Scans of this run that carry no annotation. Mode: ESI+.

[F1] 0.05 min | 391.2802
<mz>71.0742 113.0417 148.9409 166.9429 261.0573 279.0662</mz>
<relInt>7.0 29.3 84.5 18.4 21.3 100.0</relInt>

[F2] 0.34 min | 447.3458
<mz>85.0821 99.1022 140.9979 289.1452 307.0913 343.0609 362.6894 402.1298 429.2159 431.1356</mz>
<relInt>17.0 25.0 96.7 100.0 75.3 10.4 21.5 13.6 22.0 85.2</relInt>

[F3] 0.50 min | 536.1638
<mz>149.0445 167.0550 221.0839 223.0630 281.0504 299.0610 341.0167 344.9749 359.0277 415.0354</mz>
<relInt>61.8 10.9 14.5 10.5 85.2 100.0 13.6 22.3 16.0 50.5</relInt>

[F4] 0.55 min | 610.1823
<mz>149.0446 221.0838 239.0943 281.0502 285.0091 299.0611 355.0695 400.9851 415.0355 418.9939</mz>
<relInt>18.7 33.2 12.1 14.9 28.9 16.2 100.0 9.1 8.1 6.7</relInt>

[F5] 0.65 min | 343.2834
<mz>101.0833 119.0045 231.1556 243.0681 280.2808 298.1023 298.8027 308.3023 324.8803 325.9558</mz>
<relInt>12.5 49.2 100.0 36.1 43.9 14.5 13.1 12.5 47.8 16.9</relInt>

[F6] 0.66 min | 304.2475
<mz>127.0197 128.9536 164.9202 171.8458 218.8636 249.7500 263.7446 275.0663 278.8228 284.9644</mz>
<relInt>6.0 15.2 100.0 6.0 15.0 6.3 5.9 5.8 14.0 5.8</relInt>

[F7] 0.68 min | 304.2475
<mz>141.1434 143.0732 164.9773 192.1039 248.2537 259.2402 262.0772 277.8239 286.0436 287.1618</mz>
<relInt>36.5 22.1 20.6 19.3 22.7 30.8 38.9 21.2 77.8 100.0</relInt>

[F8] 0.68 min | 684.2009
<mz>149.0446 221.0840 225.0423 239.0936 281.0500 285.0088 341.0170 355.0703 359.0276 400.9848</mz>
<relInt>59.1 64.2 53.9 18.9 18.4 44.5 81.5 25.2 100.0 15.1</relInt>

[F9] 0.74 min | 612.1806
<mz>149.0442 221.0836 239.0956 281.0490 285.0078 287.0055 355.0688 356.0704 357.0663 402.9792</mz>
<relInt>18.0 28.2 12.2 12.0 24.3 14.7 49.9 27.6 100.0 11.2</relInt>

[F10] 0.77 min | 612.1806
<mz>221.0978 281.1232 283.1512 355.0809 356.0245 357.0801 526.8521 566.8849 579.1069 595.1714</mz>
<relInt>7.4 8.6 7.2 58.0 45.8 100.0 7.7 7.4 15.6 9.0</relInt>

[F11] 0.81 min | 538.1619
<mz>281.0222 282.0326 283.0309 393.0902 474.9669 493.0812 505.0165 510.8248 520.1355 521.1213</mz>
<relInt>8.0 5.1 14.2 1.7 3.4 3.1 35.2 1.7 10.4 100.0</relInt>

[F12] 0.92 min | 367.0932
<mz>175.1936 264.8763 278.1769 282.7916 308.9547 310.1028 321.8429 322.9826 340.0192 349.2167</mz>
<relInt>6.5 3.0 2.7 3.2 100.0 3.3 7.2 3.2 39.8 22.5</relInt>

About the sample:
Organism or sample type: Mus musculus
Acquired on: LTQ Orbitrap Velos
Treatment: mock (PBS)
Method: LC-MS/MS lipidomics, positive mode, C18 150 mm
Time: 1 days
Extract: MPLEx chloroform/methanol, lipid phase
Material: brain cortex
Strain: C57BL/6J
Dataset: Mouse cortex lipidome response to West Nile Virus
